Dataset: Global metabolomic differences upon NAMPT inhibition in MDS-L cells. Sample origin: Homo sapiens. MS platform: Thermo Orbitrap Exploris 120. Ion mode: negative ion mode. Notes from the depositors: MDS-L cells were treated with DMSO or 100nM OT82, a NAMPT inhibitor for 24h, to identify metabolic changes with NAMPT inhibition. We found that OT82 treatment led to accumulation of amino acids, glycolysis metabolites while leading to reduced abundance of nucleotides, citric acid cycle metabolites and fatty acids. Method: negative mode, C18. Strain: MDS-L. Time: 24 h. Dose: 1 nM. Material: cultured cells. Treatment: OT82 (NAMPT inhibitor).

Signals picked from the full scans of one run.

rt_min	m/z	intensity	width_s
2.30	525.201	3.8e5	22
2.30	469.293	1.7e5	19
2.30	712.485	1.1e5	2
2.30	485.271	1.1e5	2
2.30	393.374	9.9e4	10
2.30	409.245	6.7e4	6
2.30	321.211	6.0e4	4
2.30	586.531	4.4e4	5
2.30	146.962	3.7e4	2
2.30	114.936	2.0e5	18
2.30	236.096	1.8e5	11
2.30	157.051	1.4e5	7
2.30	535.403	1.3e5	7
2.30	549.290	1.1e5	4
2.30	327.180	9.3e4	7
2.30	539.326	8.6e4	8
2.30	511.313	7.0e4	2
2.30	435.261	6.8e4	4
2.30	207.012	5.8e4	9
2.30	103.957	5.1e4	12
2.30	68.014	5.0e4	2
2.30	185.045	4.9e4	4
2.30	211.061	4.5e4	3
2.30	901.581	4.4e4	4
2.30	594.882	4.4e4	2
2.30	117.020	4.1e4	8
2.31	221.155	3.0e5	1
2.31	83.025	1.8e5	1
2.31	869.534	1.1e5	3
2.31	271.192	1.0e5	3
2.31	587.239	8.1e4	3
2.31	590.339	7.4e4	3
2.31	217.072	6.6e4	17
2.31	501.398	5.8e4	4
2.31	239.093	4.5e4	2
2.31	596.334	1.1e5	1
2.31	222.125	4.9e4	3
2.31	515.235	4.4e4	2
2.31	468.234	4.0e4	4
2.32	348.203	3.6e5	12
2.32	527.450	1.5e5	2
2.32	450.271	1.5e5	9
2.32	117.933	7.6e4	2
2.32	126.936	6.2e4	2
2.32	277.051	4.8e4	2
2.32	137.987	4.0e4	2
2.32	613.033	2.8e5	2
2.32	107.015	1.1e5	2
2.32	588.988	9.5e4	2
2.32	599.017	6.8e4	1
2.32	138.860	6.6e4	20
2.32	248.973	5.9e4	4
2.32	472.267	4.1e4	2
2.33	116.972	1.5e5	49
2.33	516.453	6.6e4	3
2.33	503.163	6.0e4	1
2.33	86.025	5.2e4	2
2.33	253.217	4.2e4	2
2.33	413.166	4.2e4	2
2.33	794.547	4.0e4	2
2.33	341.270	1.2e5	2
2.33	379.244	9.6e4	11
2.33	149.061	7.1e4	12
2.33	114.020	5.7e4	4
2.33	489.269	4.7e4	7
2.33	301.129	4.7e4	1
2.33	147.019	4.6e4	2
2.33	533.352	3.4e5	34
2.33	593.373	2.6e5	45
2.33	611.329	1.7e5	2
2.33	397.226	1.5e5	3
2.33	298.156	1.3e5	11
2.33	345.168	9.0e4	11
2.33	227.093	8.7e4	14
2.33	229.072	8.5e4	5
2.33	307.159	8.0e4	6
2.33	912.569	7.1e4	7
2.33	293.212	7.0e4	3
2.33	565.245	6.9e4	3
2.33	344.170	6.6e4	2
2.33	491.191	6.6e4	1
2.33	211.134	6.6e4	4
2.33	149.945	6.5e4	9
2.33	536.406	6.4e4	2
2.33	143.035	5.9e4	11
2.33	653.459	5.7e4	5
2.33	427.190	5.5e4	4
2.33	85.004	5.0e4	12
2.33	288.778	4.0e4	5
2.34	629.998	9.7e4	2
2.34	561.438	8.2e4	6
2.34	99.045	6.2e4	11
2.34	204.973	6.1e4	26
2.34	241.996	5.5e4	8
2.34	876.506	4.7e4	1
2.34	704.569	4.6e4	1
2.34	577.432	4.0e4	2
2.34	113.024	3.6e4	2
2.34	515.450	2.6e5	2
2.34	84.951	1.5e5	14
2.34	491.359	1.3e5	3
2.34	115.004	6.2e4	9
2.34	527.199	5.9e4	4
2.34	368.193	5.5e4	13
2.34	145.027	4.7e4	3
2.34	134.047	4.6e4	4
2.34	227.074	4.1e4	2
2.34	158.911	4.1e4	2
2.35	171.066	6.7e4	9
2.35	447.236	6.0e4	4
2.35	678.451	5.3e4	6
2.35	239.093	5.2e4	3
2.35	271.082	4.8e4	9
2.35	122.976	4.8e4	4
2.35	128.933	4.2e4	3
2.35	240.077	4.1e4	2
2.35	285.207	5.6e4	3
2.36	118.918	1.0e5	8
2.36	279.164	4.4e4	3
2.36	473.283	4.1e4	2
2.36	299.259	3.5e4	3
2.36	604.958	1.7e5	2
2.36	629.003	1.6e5	2
2.36	606.956	1.5e5	1
2.36	285.244	1.1e5	3
2.36	631.000	9.5e4	2
2.36	136.893	4.2e4	2
2.36	487.419	4.1e4	3
2.37	568.982	3.0e5	1
2.37	125.899	2.6e5	28
2.37	423.074	2.2e5	1
2.37	367.285	2.0e5	3
2.37	189.040	9.7e4	16
2.37	570.979	8.2e4	1
2.37	481.302	6.9e4	12
2.37	779.517	6.7e4	10
2.37	174.887	6.2e4	6
2.37	315.145	5.3e4	3
2.37	778.559	4.6e4	5
2.37	424.274	4.2e4	4
2.37	248.582	1.0e5	12
2.37	283.228	8.6e4	3
2.37	135.945	7.1e4	10
2.37	425.071	5.7e4	2
2.37	169.087	5.7e4	3
2.37	793.503	5.5e4	2
2.37	249.985	5.1e4	8
2.37	114.020	5.1e4	3
2.37	242.176	4.9e4	21
2.37	80.002	4.7e4	4
2.37	158.975	4.6e4	15
2.37	510.263	4.5e4	11
2.37	173.118	3.6e4	2
2.37	748.521	2.0e5	11
2.37	127.897	1.6e5	18
2.37	663.029	1.1e5	2
2.37	613.560	1.1e5	8
2.37	507.191	5.9e4	2
2.37	587.471	5.6e4	5
2.37	320.190	5.5e4	2
2.37	214.859	4.1e4	5
2.37	75.009	4.0e4	7
2.37	162.914	3.5e4	4
2.38	819.518	3.4e5	3
2.38	294.183	8.9e4	13
2.38	113.061	4.9e4	11
2.38	147.019	4.4e4	6
2.38	311.296	3.8e4	2
2.38	355.286	3.7e4	2
2.38	399.975	3.3e4	3
2.38	301.129	5.3e4	13
2.38	447.236	3.0e4	2
2.39	645.993	1.6e5	1
2.39	679.024	5.6e4	2
2.39	515.235	5.5e4	2
2.39	227.074	4.2e4	2
2.39	670.038	1.1e5	1
2.39	285.098	4.9e4	3
2.39	511.313	4.1e4	3
2.39	74.025	3.2e4	2
2.39	66.018	3.2e4	3
2.40	527.199	4.2e4	3
2.40	113.024	3.4e4	2
2.40	818.488	3.2e4	2
2.40	295.228	9.9e4	4
2.40	773.534	5.7e4	10
2.40	95.952	5.2e4	11
2.40	521.220	4.6e4	3
2.40	141.924	4.6e4	6
2.40	472.267	4.6e4	3
2.40	212.979	4.5e4	13
2.41	99.926	1.8e5	9
2.41	845.533	8.0e4	4
2.41	311.259	8.0e4	3
2.41	265.181	6.2e4	2
2.41	345.168	5.9e4	6
2.41	185.045	5.3e4	4
2.41	712.485	4.8e4	1
2.41	156.997	4.4e4	9
2.41	317.124	4.2e4	5
